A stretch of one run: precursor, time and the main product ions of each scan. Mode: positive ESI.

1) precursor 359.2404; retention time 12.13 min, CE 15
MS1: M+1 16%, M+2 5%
117.9156	4
146.1156	5
174.9938	5
202.1100	11
235.8533	7
251.0440	5
269.3030	4
283.7374	12
311.0790	7
341.8896	4
355.2576	10
359.2400	100

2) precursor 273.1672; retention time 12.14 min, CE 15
105.0709	34
120.0825	26
145.0761	51
146.0953	25
147.0603	29
147.0812	22
147.1079	26
147.1186	25
164.1084	22
170.0694	38
171.8240	26
172.0904	47
185.1183	38
205.1785	16
214.1385	31
245.1085	16
260.1364	28
273.1690	100

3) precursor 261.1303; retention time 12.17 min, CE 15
127.0750	36
133.0924	33
135.1019	33
141.0829	43
161.0931	47
184.0375	48
206.2415	40
225.1074	50
236.1125	88
245.1958	52
246.1868	100

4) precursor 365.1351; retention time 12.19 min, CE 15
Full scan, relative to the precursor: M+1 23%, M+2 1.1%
105.0709	94
199.7924	31
246.0658	33
263.1518	50
349.0717	100
349.2755	41

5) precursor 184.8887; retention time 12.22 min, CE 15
121.0759	60
147.0785	63
155.0603	47
156.0867	100
158.0974	70
170.0949	66
172.1047	77
183.0927	73

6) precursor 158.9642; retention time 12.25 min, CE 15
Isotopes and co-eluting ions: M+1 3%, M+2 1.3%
125.1273	69
135.0931	69
145.0867	100
146.0851	55
147.0910	52

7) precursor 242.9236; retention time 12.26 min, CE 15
105.0473	78
120.0595	78
165.0703	73
175.0359	65
185.0708	96
202.1324	100
203.1139	74

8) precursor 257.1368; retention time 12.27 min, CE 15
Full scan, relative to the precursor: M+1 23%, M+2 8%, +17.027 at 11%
130.0676	81
162.1044	61
167.1377	39
171.0941	56
175.1203	100
208.8623	42
217.1488	50
218.1187	81
238.1979	50
241.1102	61
242.1841	42
246.1170	42
257.1364	47

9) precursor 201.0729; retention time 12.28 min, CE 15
123.0820	64
128.0615	74
131.0746	72
144.0831	62
148.0836	41
155.1379	84
170.0979	100
176.0824	38
188.1062	79

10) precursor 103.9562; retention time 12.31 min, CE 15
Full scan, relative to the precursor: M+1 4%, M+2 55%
102.2252	100

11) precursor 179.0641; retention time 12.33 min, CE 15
102.0351	17
109.0120	14
117.0587	16
123.0941	49
124.0495	26
136.0199	100
153.1128	29
155.0753	16
163.0891	15
165.0438	60
177.0483	32

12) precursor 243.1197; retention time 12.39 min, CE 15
107.0598	61
122.0983	48
124.0860	100
145.0883	26
147.0816	24
160.0872	31
173.0838	43
198.1065	43
203.1241	25
224.0664	23

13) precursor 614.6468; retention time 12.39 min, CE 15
123.9422	9
144.9286	7
216.9297	19
229.1423	6
250.9061	7
253.1406	15
269.8654	7
282.0501	7
301.8976	6
344.9092	8
359.2769	6
385.2757	6
402.1658	11
430.3813	9
455.3394	9
479.8560	7
581.0067	12
614.6475	100

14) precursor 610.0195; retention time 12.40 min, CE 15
149.0440	39
158.9669	41
163.0023	63
193.0833	47
221.0836	51
222.0816	36
253.1745	37
267.0015	100
283.2553	34
341.0971	47
355.8195	34
357.0609	63
358.8944	37
402.9798	61
416.0346	46
518.5781	37
525.2938	44
581.0020	76

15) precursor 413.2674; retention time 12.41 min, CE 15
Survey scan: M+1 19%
113.0699	91
123.9400	60
137.0980	70
139.0112	58
214.0899	58
218.9854	55
281.2431	82
297.2430	85
297.2802	58
355.1097	100
373.1698	61
373.1992	58
380.3784	67
413.2671	58

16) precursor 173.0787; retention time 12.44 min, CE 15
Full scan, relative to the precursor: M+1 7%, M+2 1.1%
102.0355	73
106.0611	100
122.0828	58
145.0856	54
158.0177	76
159.1030	58
160.1081	58
162.0923	88

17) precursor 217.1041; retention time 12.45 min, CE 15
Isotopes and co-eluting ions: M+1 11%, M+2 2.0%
125.0606	34
128.0194	60
139.0282	73
146.0742	37
158.0991	49
162.0906	61
162.1086	34
170.0665	56
173.0810	78
176.1420	46
178.1226	37
199.1198	100
217.1078	40

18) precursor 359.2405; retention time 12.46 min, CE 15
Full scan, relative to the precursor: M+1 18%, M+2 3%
149.1087	5
215.8111	11
254.1006	6
256.1202	6
313.1974	4
315.1490	5
322.9092	4
359.2402	100

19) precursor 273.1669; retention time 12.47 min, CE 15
115.0938	100
158.1203	35
174.0494	25
182.0710	35
193.0620	36
193.1095	22
199.0880	24
213.1227	28
229.1594	23
273.1658	44

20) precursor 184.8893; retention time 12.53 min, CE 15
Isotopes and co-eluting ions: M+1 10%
111.0087	35
112.1147	100
129.0650	55
131.0743	40
142.1599	38
156.0839	70
171.0826	53
171.1028	51

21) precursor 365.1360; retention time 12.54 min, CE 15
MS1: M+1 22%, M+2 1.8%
133.0902	49
146.1867	47
184.8929	45
198.0241	68
225.0306	40
232.0968	62
242.8467	85
255.9563	43
307.1478	74
317.8710	38
346.0240	100
365.1370	74

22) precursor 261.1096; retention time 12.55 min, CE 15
107.0708	100
117.0694	58
120.0800	96
160.0405	100
162.1284	65
189.0911	88
191.0069	96
244.8894	54

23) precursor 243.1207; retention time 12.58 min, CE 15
124.0885	84
130.0652	81
131.9764	45
143.0878	81
152.0609	48
186.0681	61
187.1336	68
190.1570	100
195.7786	71
224.1188	81

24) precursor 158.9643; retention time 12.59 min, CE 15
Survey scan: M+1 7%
124.0759	35
136.0983	48
143.0615	35
143.1303	30
144.0806	100

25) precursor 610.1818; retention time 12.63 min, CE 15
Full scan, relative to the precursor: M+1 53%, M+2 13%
221.0884	66
259.2674	35
266.9984	100
267.0050	24
281.0461	33
281.0550	21
304.6909	21
328.9644	24
355.0672	97
355.0730	47
356.0718	31
367.3654	28
420.3025	24
426.0891	22
466.2729	47
482.3434	31
503.4626	21
569.1943	28

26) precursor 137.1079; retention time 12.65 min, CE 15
134.8657	100

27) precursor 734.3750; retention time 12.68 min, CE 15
184.8863	10
201.8592	9
221.0274	17
271.0917	12
310.2852	17
328.8059	18
351.0099	14
462.2966	8
490.7021	13
552.1773	16
575.0405	11
599.0344	12
611.8076	11
614.5612	10
693.3250	12
702.5854	11
727.3909	10
734.3719	100

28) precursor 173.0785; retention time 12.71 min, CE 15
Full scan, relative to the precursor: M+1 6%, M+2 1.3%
107.0511	47
117.0563	44
136.0864	42
138.0404	47
145.0889	100
148.0878	53
156.0785	50
157.0876	55
161.1178	67

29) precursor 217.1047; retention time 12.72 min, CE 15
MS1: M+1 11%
108.0557	47
136.0230	40
147.0814	59
154.0672	100
160.0904	57
161.1069	74
161.1208	97
163.0965	74
175.0759	54
176.1079	43
180.0311	43
190.1548	43

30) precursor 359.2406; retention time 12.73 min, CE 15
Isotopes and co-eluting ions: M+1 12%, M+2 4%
106.0668	5
135.0017	6
161.0153	8
193.7874	8
235.0713	5
263.2820	5
314.3638	6
315.1395	11
326.9663	7
327.9662	7
330.8331	6
359.2393	100

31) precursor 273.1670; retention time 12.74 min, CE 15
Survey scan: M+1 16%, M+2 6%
113.0609	17
114.0925	30
118.0505	20
133.0658	19
171.0914	17
176.1422	11
181.0961	14
188.1426	22
215.1059	14
215.1300	11
273.1701	100

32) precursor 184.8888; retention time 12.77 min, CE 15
116.0594	97
130.0613	61
148.0886	39
165.9060	100

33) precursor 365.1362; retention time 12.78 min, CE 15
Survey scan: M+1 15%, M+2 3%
170.9220	57
185.1189	54
186.9317	46
224.0991	57
242.8519	38
243.0221	38
282.1472	43
331.3789	100
354.9236	41
355.2537	49
365.1345	41

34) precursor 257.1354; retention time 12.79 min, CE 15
133.0772	40
140.9858	33
164.0806	89
171.0668	60
172.0751	100
176.1045	38
185.0741	42
195.0887	76
217.1232	38

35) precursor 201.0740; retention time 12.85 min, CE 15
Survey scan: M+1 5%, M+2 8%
120.0824	44
122.0712	100
128.0602	47
132.0825	69
133.0745	35
140.0455	40
142.0644	43
145.0721	57
147.0813	43
150.1066	29
175.0334	39
183.0922	53

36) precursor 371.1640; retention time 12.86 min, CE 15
184.8864	39
269.1371	100
271.1511	41
277.1639	37
332.2950	33

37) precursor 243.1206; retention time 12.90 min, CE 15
107.0725	78
165.8151	57
199.0837	100
200.1194	51
206.7961	57
206.9301	95
207.0631	65
212.8687	41
235.9485	65

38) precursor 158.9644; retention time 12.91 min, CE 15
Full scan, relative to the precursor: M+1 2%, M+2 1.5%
108.0809	73
108.9500	91
130.1225	68
142.1362	68
143.0723	82
144.0746	100
146.0733	90
146.0961	68
157.0900	68

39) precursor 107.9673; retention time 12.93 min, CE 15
108.0816	100

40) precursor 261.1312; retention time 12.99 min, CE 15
106.2617	94
135.1057	100
179.4394	50
191.0030	68

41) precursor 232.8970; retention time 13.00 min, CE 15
106.0679	84
119.0739	71
120.0802	61
134.0940	100
138.0648	77
144.0836	48
146.0978	90
147.0652	90
148.1130	52
174.1264	54
175.1300	45
176.1423	55
191.1542	65

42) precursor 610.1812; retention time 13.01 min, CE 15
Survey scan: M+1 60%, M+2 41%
150.0468	23
185.8924	16
221.0376	18
221.0800	41
222.0818	17
266.9981	35
283.0585	28
336.9014	28
355.0678	100
356.0648	17
356.0704	50
357.0697	29
385.1700	17
400.9863	35
425.2094	28
551.1665	29
565.4892	31
610.1808	18

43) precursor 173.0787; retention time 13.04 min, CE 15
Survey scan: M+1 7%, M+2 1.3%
106.0679	53
133.0862	23
138.9062	22
144.0803	100
147.0732	30
147.0895	26
157.0768	31
158.0864	37
158.0946	28
159.0952	21
161.1192	24

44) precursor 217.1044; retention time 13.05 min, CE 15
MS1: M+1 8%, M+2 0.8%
121.0652	47
129.0705	39
132.0818	53
133.0786	37
134.0713	53
135.0529	53
136.0201	92
145.1015	47
158.0820	100
158.0965	55
159.0761	82
163.0966	87
171.0895	39
198.1289	39

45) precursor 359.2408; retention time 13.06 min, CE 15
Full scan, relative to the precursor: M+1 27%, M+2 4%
107.9671	8
184.9727	8
217.1015	8
229.1090	7
237.0458	5
259.1535	10
272.9034	5
294.2052	7
313.1244	10
319.1701	5
359.2394	100

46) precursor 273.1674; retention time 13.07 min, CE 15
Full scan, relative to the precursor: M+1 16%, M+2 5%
105.0444	47
120.0895	22
147.0911	26
164.0919	33
190.0451	39
190.0990	22
192.1572	23
193.0762	17
214.1439	26
214.1627	28
217.0804	44
218.0401	17
228.0838	16
233.0784	31
233.1201	100
255.0924	17
273.1686	99

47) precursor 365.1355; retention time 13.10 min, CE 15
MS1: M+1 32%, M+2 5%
123.9474	51
131.0872	62
179.8607	100
195.9874	41
217.0090	41
244.1735	54
264.1950	38
296.9195	41
318.0878	49
331.9563	46
342.1658	36
365.1363	51

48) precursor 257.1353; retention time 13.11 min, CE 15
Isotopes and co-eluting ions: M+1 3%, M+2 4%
137.1054	23
144.0822	22
144.8677	22
174.0669	25
176.0929	100
240.1761	65
257.1379	49

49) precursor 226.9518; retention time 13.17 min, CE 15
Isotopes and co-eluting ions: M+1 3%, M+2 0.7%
106.0654	74
107.0623	43
117.0696	30
118.0674	41
134.0958	67
148.0883	100
152.0606	50
162.1005	30
172.0907	76
187.1133	53
187.1194	43
188.0802	37
192.1308	28
196.0749	30
213.0577	33
213.1137	41

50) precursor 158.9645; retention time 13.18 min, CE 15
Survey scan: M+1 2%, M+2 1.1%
115.0516	100
117.0580	49

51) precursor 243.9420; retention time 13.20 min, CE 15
106.0670	87
124.0869	73
125.0891	50
148.0900	67
161.1045	66
167.0773	47
171.1059	83
174.1042	67
175.1288	87
177.1174	50
178.0973	73
188.1210	57
189.0957	93
203.1412	100
214.0877	77
228.1287	63

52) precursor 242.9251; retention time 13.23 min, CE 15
107.9655	53
108.0105	49
123.0823	45
124.0875	37
157.0890	100
160.0858	53
161.1141	61
178.9572	53
184.0846	50
187.1028	58
188.1041	39
189.0551	50
191.1165	68
216.0164	50
235.2863	37

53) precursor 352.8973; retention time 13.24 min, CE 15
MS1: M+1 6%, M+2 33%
121.0786	7
124.0881	37
133.0611	8
148.0867	100
149.0713	21
158.9645	7
177.0749	11
182.8248	8
189.1127	7
191.1168	9
230.1400	66
231.1417	14
231.1492	11
254.1400	18
266.1872	6
283.9464	21
295.1638	10
311.2467	9

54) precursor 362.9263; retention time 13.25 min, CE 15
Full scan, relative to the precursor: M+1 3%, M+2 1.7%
149.1083	41
151.0961	46
203.0540	29
222.0496	34
246.1537	100
279.2723	36
303.1825	41
311.1449	25
321.0971	27
325.2379	34
346.1768	27

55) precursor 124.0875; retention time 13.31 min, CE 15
124.0878	100

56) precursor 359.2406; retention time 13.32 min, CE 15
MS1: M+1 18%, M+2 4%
125.0741	7
158.9669	5
190.0948	6
211.1366	5
220.8920	3
226.9516	8
229.1611	6
238.1154	4
248.0137	4
287.1758	4
289.0861	4
289.1324	4
292.9711	3
304.1273	4
314.8652	7
336.8894	4
359.2415	100

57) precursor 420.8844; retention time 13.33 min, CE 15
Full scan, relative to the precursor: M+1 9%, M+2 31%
158.9653	45
173.0733	49
199.1012	19
210.9346	33
216.9238	17
219.0991	30
226.9515	77
226.9579	31
234.1225	44
256.1314	22
273.1871	19
341.2711	100
342.2660	40
342.2727	28
355.1465	28
362.2064	18
364.2133	37
380.2236	19

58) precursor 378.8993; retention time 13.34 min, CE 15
124.0886	43
151.9587	42
182.0575	50
184.8844	57
186.1100	62
216.1254	100
217.1113	37
238.1055	38
257.1516	53
263.1156	40
265.1302	37
282.1651	42
289.1232	52
294.1707	43
295.1683	40
320.1685	94
320.1765	66
350.1673	57

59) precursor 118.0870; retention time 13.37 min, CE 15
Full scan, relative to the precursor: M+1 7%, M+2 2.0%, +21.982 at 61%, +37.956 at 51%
107.4040	63
114.5461	100
118.0886	50

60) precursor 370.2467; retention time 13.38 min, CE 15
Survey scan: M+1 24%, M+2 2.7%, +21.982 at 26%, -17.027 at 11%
124.0862	23
140.9191	62
148.0879	22
160.9173	18
169.9221	29
171.0097	20
194.8669	32
204.9518	18
206.8639	20
214.9180	100
234.8372	20
236.8892	32
245.8671	18
248.8508	23
255.8249	43
270.3179	19
322.7524	22
345.8164	19

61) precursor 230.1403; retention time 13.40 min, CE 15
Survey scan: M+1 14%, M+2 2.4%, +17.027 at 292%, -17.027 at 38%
100.9585	62
120.9967	51
124.9691	81
130.8867	65
130.8916	85
132.9021	57
134.9758	95
147.9814	51
149.0709	53
149.9206	100
150.8990	53
151.9101	49
152.0051	54
160.0768	70
174.1250	95
178.1628	49
199.0268	65
209.8682	70

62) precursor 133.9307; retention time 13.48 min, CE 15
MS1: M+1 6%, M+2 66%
127.9594	100

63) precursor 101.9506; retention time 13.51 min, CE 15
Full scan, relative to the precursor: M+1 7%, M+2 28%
100.2687	100

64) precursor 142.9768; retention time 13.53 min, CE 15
101.9784	76
102.0165	27
102.0584	35
103.9560	100
135.0509	29

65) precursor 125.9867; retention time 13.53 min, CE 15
114.2747	100

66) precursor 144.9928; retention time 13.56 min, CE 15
104.1764	62
128.7892	100
130.8892	100
139.1493	62

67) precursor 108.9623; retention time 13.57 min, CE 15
100.9598	100

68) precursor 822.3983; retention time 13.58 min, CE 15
129.0652	26
249.1927	89
288.9263	30
351.3207	100
381.4041	21
446.6605	28
479.9965	26
586.1290	29
608.7027	36
613.1760	27
624.3665	52
648.5967	47
653.3867	24
681.1166	24
709.3663	26
710.6142	33
735.1121	26
777.5994	34

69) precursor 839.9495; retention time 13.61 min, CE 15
120.0827	32
159.0788	30
226.1563	90
256.1315	53
284.1394	27
316.1243	47
323.1729	25
360.1691	48
362.4129	25
367.6913	50
440.3206	30
471.7838	28
503.2859	25
514.7010	100
573.8387	47
595.6651	60
681.6083	25
704.5724	25

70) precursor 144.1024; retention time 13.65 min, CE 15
102.0132	46
144.1034	100

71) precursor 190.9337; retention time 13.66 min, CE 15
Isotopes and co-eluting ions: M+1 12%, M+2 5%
105.9645	33
107.0493	47
109.9621	25
112.9664	100
130.9789	32
132.9070	73
132.9707	32
135.0475	50
138.0679	38

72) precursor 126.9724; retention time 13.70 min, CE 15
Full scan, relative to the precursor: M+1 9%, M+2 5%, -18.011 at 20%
120.2183	100
122.6379	23

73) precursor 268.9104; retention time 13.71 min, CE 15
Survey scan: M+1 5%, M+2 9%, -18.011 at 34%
124.9017	16
130.9118	17
132.9060	100
148.9216	17
148.9267	15
149.1857	22
149.9057	53
157.8795	37
158.9319	38
168.9285	29
184.9459	16
190.8884	22
191.9272	18
193.8582	16
213.1166	29
230.8801	20
230.8898	19
250.8235	17

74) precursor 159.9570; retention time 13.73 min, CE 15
112.9562	17
133.0637	20
155.3826	100

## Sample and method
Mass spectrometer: Waters SYNAPT G2-S
